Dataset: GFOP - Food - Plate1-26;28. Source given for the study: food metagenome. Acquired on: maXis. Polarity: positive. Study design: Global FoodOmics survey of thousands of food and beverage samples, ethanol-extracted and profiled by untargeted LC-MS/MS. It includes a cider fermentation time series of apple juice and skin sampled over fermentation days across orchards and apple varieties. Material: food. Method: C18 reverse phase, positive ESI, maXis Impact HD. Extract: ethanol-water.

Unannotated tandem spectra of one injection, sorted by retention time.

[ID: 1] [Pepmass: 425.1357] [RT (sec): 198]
# m/z	Intensity
73.008	6
99.025	5
116.049	4
120.079	7
129.099	4
130.047	41
131.048	5
145.029	100
146.033	7
152.072	7
166.082	4
178.083	5
218.083	4
237.083	5
264.078	5
265.074	5
274.072	23
283.088	5
END

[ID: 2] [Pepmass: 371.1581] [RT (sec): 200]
# m/z	Intensity
94.064	4
103.052	15
107.048	9
120.078	18
130.049	4
131.047	21
132.050	4
145.029	4
149.057	4
186.089	15
188.105	5
206.081	5
222.147	4
232.094	100
233.097	10
239.022	5
278.100	41
279.103	5
END

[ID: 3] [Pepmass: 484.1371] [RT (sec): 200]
# m/z	Intensity
130.049	4
145.029	20
148.036	14
150.052	11
162.055	9
166.047	15
176.031	11
188.067	5
190.082	4
194.042	100
195.045	13
216.062	3
234.074	37
235.078	7
266.045	3
291.099	4
338.066	3
355.094	4
END

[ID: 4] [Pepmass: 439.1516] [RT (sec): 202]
# m/z	Intensity
73.009	8
99.024	4
120.079	4
130.047	39
142.053	3
145.029	100
146.032	12
147.024	3
166.083	39
167.084	6
192.103	4
232.024	6
274.073	28
275.075	4
278.099	12
281.111	4
296.111	4
439.151	12
END

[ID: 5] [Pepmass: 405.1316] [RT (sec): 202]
# m/z	Intensity
73.010	6
84.044	16
114.052	5
130.047	52
131.050	5
140.066	4
145.029	100
146.031	7
147.029	5
152.068	21
156.063	11
158.091	5
162.055	6
186.088	23
228.067	19
245.090	6
247.106	4
388.195	8
END

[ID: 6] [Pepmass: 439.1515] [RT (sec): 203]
# m/z	Intensity
73.010	8
130.048	41
145.029	100
146.031	6
148.036	11
156.070	10
166.084	31
186.022	6
188.038	7
190.089	6
192.099	7
232.020	6
232.094	9
274.072	40
278.100	8
279.104	7
281.106	8
439.154	8
END

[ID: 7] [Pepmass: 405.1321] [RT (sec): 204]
# m/z	Intensity
73.010	4
84.042	7
114.055	4
120.079	4
130.047	37
142.047	5
145.029	100
146.030	8
150.053	6
152.068	32
156.063	4
162.055	8
180.062	6
182.061	6
186.087	5
228.067	22
247.104	4
291.099	5
END

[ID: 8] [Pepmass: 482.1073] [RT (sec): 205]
# m/z	Intensity
105.976	8
130.047	10
148.022	100
149.025	8
150.018	8
160.003	6
174.020	12
177.031	14
189.030	13
192.017	8
199.069	8
238.005	12
263.049	12
305.061	13
306.073	22
312.024	16
392.093	6
441.067	11
END

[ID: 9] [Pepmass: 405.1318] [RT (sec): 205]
# m/z	Intensity
73.009	4
84.043	9
99.025	4
114.051	4
115.037	3
130.047	34
145.029	100
146.032	10
147.025	4
152.068	35
156.064	7
162.056	10
180.064	6
198.074	4
228.066	16
247.108	4
274.071	3
291.100	3
END

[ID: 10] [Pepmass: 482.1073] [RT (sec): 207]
# m/z	Intensity
74.005	10
105.976	9
130.046	16
145.029	19
148.022	100
150.020	10
162.056	7
174.019	19
177.030	11
189.030	14
192.017	7
199.069	10
238.005	9
263.051	9
305.060	18
306.073	25
312.023	15
441.068	9
END

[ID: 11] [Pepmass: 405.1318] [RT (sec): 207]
# m/z	Intensity
73.009	8
84.043	10
99.026	5
114.051	5
130.048	25
133.073	5
136.072	5
145.029	100
146.034	10
152.068	56
156.061	6
162.056	16
180.067	6
186.089	8
228.068	13
245.089	13
247.104	9
299.137	5
END

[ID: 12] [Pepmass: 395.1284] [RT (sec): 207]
# m/z	Intensity
84.043	12
87.024	22
102.053	14
119.013	13
120.080	12
130.047	16
131.050	13
134.025	23
145.027	27
154.082	21
168.062	17
174.056	100
185.088	17
213.083	14
231.094	13
235.106	11
248.074	11
263.066	51
END

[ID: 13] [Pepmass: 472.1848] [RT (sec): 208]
# m/z	Intensity
84.041	10
114.097	8
130.048	8
131.046	16
136.110	15
138.052	13
145.029	100
150.053	29
156.060	9
162.055	16
164.106	11
178.047	10
182.115	14
228.066	20
241.163	7
291.099	9
325.155	12
384.202	15
END

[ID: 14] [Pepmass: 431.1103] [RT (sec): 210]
# m/z	Intensity
73.010	8
84.043	7
97.026	6
130.047	15
134.058	13
136.073	7
145.029	100
146.032	6
150.052	11
152.067	5
156.063	40
162.054	10
164.068	5
178.048	10
180.063	17
196.058	5
224.053	26
228.066	6
END

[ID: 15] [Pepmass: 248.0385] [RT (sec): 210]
# m/z	Intensity
100.020	46
112.019	23
116.014	8
125.998	12
127.006	6
140.013	5
141.976	5
143.992	17
144.007	15
144.998	5
146.024	100
148.019	6
158.025	6
159.985	62
162.002	25
187.981	20
189.997	78
191.000	6
END

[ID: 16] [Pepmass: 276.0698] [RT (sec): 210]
# m/z	Intensity
94.064	6
99.025	31
100.020	12
106.063	7
107.070	13
108.079	14
114.034	11
114.053	40
120.075	10
126.034	30
138.053	10
140.050	100
141.052	7
142.064	10
152.068	8
168.045	44
172.041	33
186.057	32
END

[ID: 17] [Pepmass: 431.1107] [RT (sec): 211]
# m/z	Intensity
73.010	11
84.043	9
97.026	9
130.047	20
134.057	16
136.073	8
145.029	100
146.031	8
150.052	14
152.067	6
156.063	44
162.053	11
164.069	5
178.048	13
180.063	16
196.058	7
224.053	26
228.065	7
END

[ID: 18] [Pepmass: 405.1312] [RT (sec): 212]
# m/z	Intensity
73.010	5
84.043	12
99.024	3
115.036	4
130.047	39
131.050	3
145.029	100
146.032	9
147.025	4
150.052	3
152.068	42
153.072	4
156.064	7
162.056	5
180.063	9
182.062	3
198.074	5
228.066	18
END

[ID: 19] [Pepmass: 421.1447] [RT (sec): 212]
# m/z	Intensity
79.053	4
97.064	2
113.040	29
128.069	2
130.046	6
131.050	100
132.055	4
133.045	10
145.029	14
147.086	9
159.091	2
188.067	5
199.069	2
257.094	3
259.105	4
261.117	3
263.104	2
274.071	3
END

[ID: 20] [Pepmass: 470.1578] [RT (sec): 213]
# m/z	Intensity
76.020	2
103.052	10
130.047	4
131.046	100
132.050	10
142.029	2
145.029	4
162.019	12
163.072	19
164.075	3
179.046	15
233.055	5
234.070	2
308.089	9
END

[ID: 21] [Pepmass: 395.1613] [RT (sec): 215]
# m/z	Intensity
73.010	14
84.043	11
104.981	8
114.034	10
120.974	17
121.983	26
122.095	32
130.047	49
145.029	100
146.031	7
163.022	82
164.025	10
168.065	8
174.056	53
234.111	13
263.066	12
274.071	20
395.160	8
END

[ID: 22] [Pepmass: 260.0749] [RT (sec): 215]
# m/z	Intensity
67.055	3
73.009	9
79.055	3
80.060	3
102.965	100
103.972	14
104.961	8
111.024	19
153.042	2
154.085	5
155.082	3
198.092	3
216.097	3
END

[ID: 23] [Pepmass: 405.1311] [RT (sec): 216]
# m/z	Intensity
84.043	12
109.062	13
122.025	6
130.047	32
142.029	4
145.029	100
146.032	7
152.068	36
155.068	40
156.068	6
162.056	21
170.078	5
180.062	7
182.060	6
198.072	4
228.066	11
234.040	4
276.087	11
END

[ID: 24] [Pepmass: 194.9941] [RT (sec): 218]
# m/z	Intensity
77.005	3
79.054	9
81.067	5
97.009	43
99.025	13
101.003	4
104.982	10
107.048	5
110.972	4
111.024	27
112.032	50
113.039	100
114.042	6
115.971	4
116.978	4
130.043	8
145.011	21
194.994	15
END

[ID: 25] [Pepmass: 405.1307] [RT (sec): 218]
# m/z	Intensity
84.043	12
109.062	13
120.077	8
130.048	24
145.029	100
146.034	6
152.067	26
155.068	47
156.067	8
162.055	25
180.064	6
182.061	6
188.034	6
225.110	10
228.069	7
234.042	6
243.119	10
276.088	14
END

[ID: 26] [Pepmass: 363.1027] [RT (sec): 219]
# m/z	Intensity
79.053	28
80.057	2
84.043	6
85.009	7
105.042	2
113.040	100
114.042	7
115.035	3
122.025	12
130.048	17
142.029	6
188.035	8
234.041	9
251.068	11
END

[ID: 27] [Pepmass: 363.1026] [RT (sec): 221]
# m/z	Intensity
79.053	30
80.057	2
84.043	6
85.009	8
104.999	2
105.043	2
113.040	100
114.043	7
115.035	3
122.024	11
130.047	16
142.030	5
188.035	6
234.040	7
251.067	8
END

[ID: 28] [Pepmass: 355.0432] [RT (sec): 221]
# m/z	Intensity
73.010	9
74.023	13
84.043	36
103.973	11
105.976	12
120.009	9
130.047	44
136.952	71
151.981	100
176.035	27
186.019	11
188.035	20
204.072	11
205.062	7
226.000	9
232.025	10
249.051	7
250.059	7
END

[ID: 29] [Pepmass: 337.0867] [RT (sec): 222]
# m/z	Intensity
73.009	36
84.043	68
87.043	12
88.037	27
104.980	60
129.064	22
130.047	37
134.024	100
148.022	21
154.048	14
156.062	16
165.996	21
167.004	13
200.035	23
208.043	13
213.083	20
246.041	20
263.066	26
END

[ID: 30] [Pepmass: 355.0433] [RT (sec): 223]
# m/z	Intensity
73.009	15
74.022	19
84.043	69
102.965	10
103.973	16
105.975	16
120.009	10
130.047	49
136.952	75
142.030	9
151.981	100
171.987	8
176.035	30
186.019	11
188.036	20
204.072	12
205.062	9
232.024	9
END

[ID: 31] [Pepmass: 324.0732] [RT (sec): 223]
# m/z	Intensity
67.053	5
73.009	32
79.053	5
80.048	2
81.069	3
99.024	4
102.965	100
103.972	20
104.961	11
104.980	20
106.978	2
111.024	25
112.024	3
113.039	3
126.053	7
145.029	6
147.026	4
160.041	3
END

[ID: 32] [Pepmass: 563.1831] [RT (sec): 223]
# m/z	Intensity
99.025	6
116.051	7
127.018	6
130.048	9
145.029	100
146.031	7
162.056	32
182.059	9
184.058	8
214.015	6
228.066	35
256.061	22
257.064	6
273.088	7
274.074	6
291.100	32
303.061	8
434.138	7
END

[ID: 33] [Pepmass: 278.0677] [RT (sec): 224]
# m/z	Intensity
67.053	5
73.010	11
79.053	8
80.048	4
82.065	4
102.965	100
103.972	17
104.960	5
105.969	3
111.024	19
112.022	3
120.079	12
131.036	16
145.011	5
147.040	10
188.103	3
190.085	3
216.104	3
END

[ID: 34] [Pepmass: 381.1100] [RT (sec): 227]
# m/z	Intensity
99.025	5
118.064	5
120.079	4
129.101	2
130.048	3
145.029	18
146.060	7
147.065	8
148.072	22
149.078	2
152.043	2
164.066	2
178.120	7
192.063	100
193.067	14
END

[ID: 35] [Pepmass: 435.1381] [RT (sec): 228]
# m/z	Intensity
120.079	100
121.082	9
130.048	16
131.047	12
134.058	13
145.028	7
150.053	11
156.062	37
162.054	9
166.084	24
178.048	11
180.063	19
186.089	47
188.104	16
224.053	37
232.092	25
234.110	12
278.101	8
END

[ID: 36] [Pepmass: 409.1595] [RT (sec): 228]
# m/z	Intensity
84.044	18
118.997	7
120.078	100
130.048	52
131.049	7
132.077	7
134.094	7
136.110	10
145.028	25
152.068	51
156.072	10
166.084	26
180.062	10
186.089	99
187.091	15
198.073	12
232.094	28
259.071	13
END

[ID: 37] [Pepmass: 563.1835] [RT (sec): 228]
# m/z	Intensity
84.043	6
99.025	10
116.050	18
127.019	7
130.047	15
145.029	100
146.031	8
162.056	29
182.061	9
228.066	26
241.079	6
256.062	16
273.088	14
274.074	5
291.099	29
434.140	12
545.173	8
563.182	5
END

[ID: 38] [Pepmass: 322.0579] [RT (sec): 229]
# m/z	Intensity
67.053	3
73.010	13
79.053	5
80.049	7
99.024	4
102.965	100
103.972	22
104.961	7
108.043	3
111.024	33
112.028	3
126.053	15
145.012	7
END

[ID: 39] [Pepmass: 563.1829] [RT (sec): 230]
# m/z	Intensity
99.024	7
116.051	14
120.078	24
127.019	11
130.047	16
145.029	100
146.032	7
162.056	59
182.061	7
214.014	9
228.067	25
256.061	37
273.088	16
274.073	9
291.099	58
292.102	7
434.140	15
438.168	7
END

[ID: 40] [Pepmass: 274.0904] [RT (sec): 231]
# m/z	Intensity
73.011	14
79.055	5
99.025	8
102.965	100
103.973	21
104.961	4
110.095	5
111.023	24
120.081	4
128.012	4
130.047	5
145.011	5
149.999	6
158.093	4
162.053	4
170.103	4
228.098	13
272.160	5
END

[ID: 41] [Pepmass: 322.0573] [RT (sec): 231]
# m/z	Intensity
73.009	10
80.047	10
102.965	100
103.976	15
104.960	5
111.024	23
120.077	18
126.053	13
130.055	5
145.012	11
157.010	6
160.109	5
172.108	4
175.069	5
186.092	4
194.120	4
205.068	4
232.093	4
END

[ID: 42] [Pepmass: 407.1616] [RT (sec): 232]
# m/z	Intensity
119.047	15
120.078	30
130.047	38
134.095	56
137.058	54
145.029	100
147.038	37
150.063	16
152.067	32
162.065	27
177.053	23
186.088	33
193.049	22
201.053	23
219.063	21
246.112	15
274.073	24
323.092	22
END

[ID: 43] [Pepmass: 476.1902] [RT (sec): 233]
# m/z	Intensity
102.965	8
111.024	3
121.062	13
130.048	5
145.026	25
146.030	3
177.052	100
178.055	14
199.069	3
314.136	56
315.141	13
356.147	2
END

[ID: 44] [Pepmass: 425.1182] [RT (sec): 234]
# m/z	Intensity
73.010	14
99.025	3
130.048	40
131.051	4
145.029	100
146.032	6
147.025	6
152.049	11
156.065	3
186.020	3
205.058	4
232.026	5
251.065	3
261.120	3
264.069	6
274.073	23
394.106	10
395.107	4
END

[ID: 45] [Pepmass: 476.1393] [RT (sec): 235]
# m/z	Intensity
84.042	11
102.965	100
111.025	28
113.040	13
121.064	14
130.048	50
145.029	96
162.056	41
166.045	14
175.098	12
177.053	66
184.055	11
187.038	18
199.070	28
228.066	13
274.074	15
291.097	11
314.135	34
END

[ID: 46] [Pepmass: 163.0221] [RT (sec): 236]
# m/z	Intensity
58.996	4
61.010	5
70.995	4
72.001	10
73.010	100
75.005	3
86.988	3
102.966	7
103.921	4
104.982	12
119.898	66
121.894	4
137.909	17
151.888	21
155.921	5
END

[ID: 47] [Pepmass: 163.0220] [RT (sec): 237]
# m/z	Intensity
58.995	4
61.011	4
70.994	8
72.001	4
73.010	82
80.943	5
102.964	7
103.054	3
104.980	8
119.899	100
120.899	4
121.892	3
135.907	3
137.908	22
151.888	31
155.919	8
160.936	7
END

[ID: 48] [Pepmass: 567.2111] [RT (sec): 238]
# m/z	Intensity
120.078	100
121.081	10
130.048	11
145.029	84
146.033	8
162.056	60
163.059	6
166.084	5
186.088	11
228.066	14
232.092	5
274.071	9
277.117	19
291.099	61
292.101	9
295.125	5
438.168	28
439.170	5
END

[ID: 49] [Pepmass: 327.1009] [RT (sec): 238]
# m/z	Intensity
73.009	30
84.043	66
114.034	37
120.975	10
130.048	47
142.031	15
145.029	100
146.028	10
153.063	9
160.040	74
162.055	12
163.022	24
168.063	22
171.074	15
188.036	9
199.070	14
234.044	10
249.052	23
END

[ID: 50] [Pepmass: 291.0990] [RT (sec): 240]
# m/z	Intensity
73.011	11
84.042	31
99.023	12
130.048	14
140.058	6
145.029	100
146.034	9
149.103	6
162.057	6
175.119	5
243.147	6
247.115	7
END

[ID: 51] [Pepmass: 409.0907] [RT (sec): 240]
# m/z	Intensity
73.009	9
75.025	4
84.043	6
102.965	28
103.972	23
111.024	8
118.996	100
119.999	7
120.991	8
130.047	9
140.068	11
145.029	13
160.040	9
168.063	33
169.065	4
171.073	7
217.080	4
249.051	12
END

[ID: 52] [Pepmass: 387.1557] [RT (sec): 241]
# m/z	Intensity
84.044	10
109.099	11
110.069	8
120.080	10
122.025	12
123.077	15
124.083	8
130.047	24
137.093	27
142.029	9
145.030	100
150.053	38
152.068	38
162.055	26
188.035	8
192.062	11
234.040	17
253.109	9
END

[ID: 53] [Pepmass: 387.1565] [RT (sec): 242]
# m/z	Intensity
84.043	12
107.083	6
109.099	6
110.068	8
122.025	14
123.078	8
124.081	8
130.047	22
137.093	24
145.029	100
146.031	6
150.052	14
151.058	6
152.068	13
162.056	22
188.036	5
234.042	9
251.069	7
END

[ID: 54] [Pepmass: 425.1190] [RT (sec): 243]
# m/z	Intensity
99.025	8
122.094	9
130.048	37
145.029	100
146.034	9
152.049	7
154.048	15
156.063	7
167.067	6
179.091	10
200.053	14
201.065	7
232.024	11
234.110	6
250.130	7
274.072	16
321.140	11
386.092	8
END

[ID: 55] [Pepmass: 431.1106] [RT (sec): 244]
# m/z	Intensity
84.042	9
97.026	7
99.024	7
116.050	8
130.048	20
134.058	17
136.073	6
145.029	100
146.033	8
150.052	12
152.067	6
156.063	26
162.054	22
178.047	12
180.063	20
182.063	5
196.057	6
224.053	30
END

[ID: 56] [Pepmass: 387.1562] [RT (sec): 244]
# m/z	Intensity
84.043	9
99.025	13
109.101	7
122.024	10
122.059	7
130.047	17
137.094	30
145.029	100
146.031	8
150.053	13
152.066	34
156.058	8
162.053	17
178.044	13
180.064	14
188.035	10
234.041	14
237.117	7
END

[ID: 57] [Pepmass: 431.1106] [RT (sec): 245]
# m/z	Intensity
84.043	13
97.026	7
99.025	7
130.047	25
131.048	7
134.057	19
145.029	100
146.033	8
150.052	12
152.068	6
156.063	24
162.055	21
178.049	10
180.063	18
196.057	6
224.053	23
232.093	23
278.099	15
END

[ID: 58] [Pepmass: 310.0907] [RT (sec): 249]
# m/z	Intensity
99.025	6
102.965	100
103.973	21
111.025	32
120.078	6
164.052	7
166.065	5
190.081	6
204.103	11
205.096	8
233.173	9
236.072	5
267.115	9
END

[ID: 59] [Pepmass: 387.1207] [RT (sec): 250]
# m/z	Intensity
73.010	7
85.027	10
106.063	8
108.078	11
130.047	5
134.058	26
136.072	15
145.029	57
146.032	5
152.068	24
156.062	8
162.053	26
164.069	6
180.063	100
181.066	8
182.077	10
208.057	6
226.068	5
END

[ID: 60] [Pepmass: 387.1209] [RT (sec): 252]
# m/z	Intensity
84.043	14
85.027	8
108.079	12
130.048	46
134.057	24
136.074	13
144.063	21
145.029	63
152.068	22
152.989	20
154.047	9
156.063	13
162.053	24
180.063	100
181.066	10
182.079	9
217.080	13
282.032	16
END

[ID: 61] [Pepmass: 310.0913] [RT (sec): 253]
# m/z	Intensity
73.009	10
79.055	5
99.023	5
102.965	100
103.972	16
104.961	5
111.023	30
158.096	6
188.103	4
204.097	6
238.055	5
END

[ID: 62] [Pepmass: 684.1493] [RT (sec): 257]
# m/z	Intensity
105.975	11
130.047	22
148.022	100
177.029	19
199.069	20
231.040	12
251.049	42
277.065	10
288.034	15
305.060	50
306.062	16
317.059	12
378.059	25
380.092	34
452.078	10
480.073	11
555.106	34
684.149	25
END

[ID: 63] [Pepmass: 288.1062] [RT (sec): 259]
# m/z	Intensity
110.091	4
121.099	4
122.094	30
136.111	23
137.116	10
138.125	45
166.096	4
168.083	100
168.097	98
169.084	4
169.107	15
182.113	4
183.118	6
201.061	29
214.087	25
242.100	23
247.068	15
288.104	5
END

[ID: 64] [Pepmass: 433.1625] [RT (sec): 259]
# m/z	Intensity
115.037	15
144.098	9
145.029	100
149.057	36
152.067	73
153.068	11
158.078	10
170.093	14
177.051	22
178.085	19
180.063	23
181.049	17
181.086	12
198.087	10
209.079	30
222.073	11
225.100	10
228.064	10
END

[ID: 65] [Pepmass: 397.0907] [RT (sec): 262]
# m/z	Intensity
73.010	42
84.042	31
88.038	55
104.980	55
120.009	28
130.047	54
136.952	37
137.960	44
145.029	34
147.027	28
171.074	94
176.035	26
179.000	44
194.028	100
200.052	18
217.079	89
249.052	48
250.058	18
END

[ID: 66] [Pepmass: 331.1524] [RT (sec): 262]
# m/z	Intensity
129.067	19
137.057	100
149.058	16
151.073	53
161.059	26
163.074	23
189.088	26
193.062	20
195.076	40
221.054	28
223.077	19
225.087	32
227.103	40
253.087	40
253.117	25
255.099	24
269.077	17
285.110	22
END

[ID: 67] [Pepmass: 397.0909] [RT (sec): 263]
# m/z	Intensity
73.009	41
84.043	50
88.038	69
104.981	53
120.009	22
130.047	66
136.952	37
137.960	57
145.028	37
147.026	27
171.074	80
176.034	25
178.998	40
194.028	89
199.069	21
200.053	15
217.080	100
249.051	45
END

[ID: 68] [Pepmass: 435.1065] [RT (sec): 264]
# m/z	Intensity
73.010	11
79.053	4
84.042	9
99.024	5
102.965	100
103.973	7
104.960	5
111.024	38
130.048	7
145.029	35
147.029	4
152.068	46
158.078	11
168.063	22
180.064	12
186.092	4
228.066	4
249.052	5
END

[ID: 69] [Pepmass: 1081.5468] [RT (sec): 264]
# m/z	Intensity
145.047	33
163.058	38
167.104	8
253.193	22
271.204	70
272.207	13
289.214	43
290.218	9
325.112	12
397.309	9
415.319	15
433.258	9
433.330	100
434.334	29
595.383	53
596.388	18
757.438	10
1081.545	31
END

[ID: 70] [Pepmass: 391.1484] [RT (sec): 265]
# m/z	Intensity
85.027	9
108.078	13
120.078	59
131.047	9
134.058	29
136.074	16
152.068	16
162.053	27
180.063	100
182.080	13
186.089	32
188.105	30
232.096	22
233.099	10
234.110	15
243.109	11
278.103	10
283.134	9
END

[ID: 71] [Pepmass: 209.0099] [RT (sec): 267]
# m/z	Intensity
58.995	2
70.994	2
72.002	3
73.010	4
78.965	2
85.008	5
87.025	100
88.027	3
89.004	16
89.020	3
102.965	50
103.972	16
104.028	7
104.960	3
111.023	3
118.996	15
END

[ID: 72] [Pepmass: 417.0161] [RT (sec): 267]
# m/z	Intensity
73.010	5
75.025	3
87.024	4
94.960	5
102.965	21
103.972	12
104.027	5
111.024	10
118.996	100
119.998	5
120.992	7
137.006	10
145.011	11
209.009	7
END

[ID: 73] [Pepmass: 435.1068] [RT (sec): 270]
# m/z	Intensity
67.053	3
73.010	12
79.053	8
94.063	4
99.025	5
102.965	100
103.971	12
104.961	6
111.024	36
112.028	3
122.058	3
130.047	4
140.068	9
145.028	11
168.063	26
171.074	4
249.051	4
329.114	3
END

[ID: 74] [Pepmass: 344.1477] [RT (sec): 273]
# m/z	Intensity
91.052	4
117.032	20
119.047	9
134.034	3
134.058	2
145.026	92
146.029	6
149.057	18
150.057	2
151.073	24
177.052	100
178.056	7
180.065	2
END
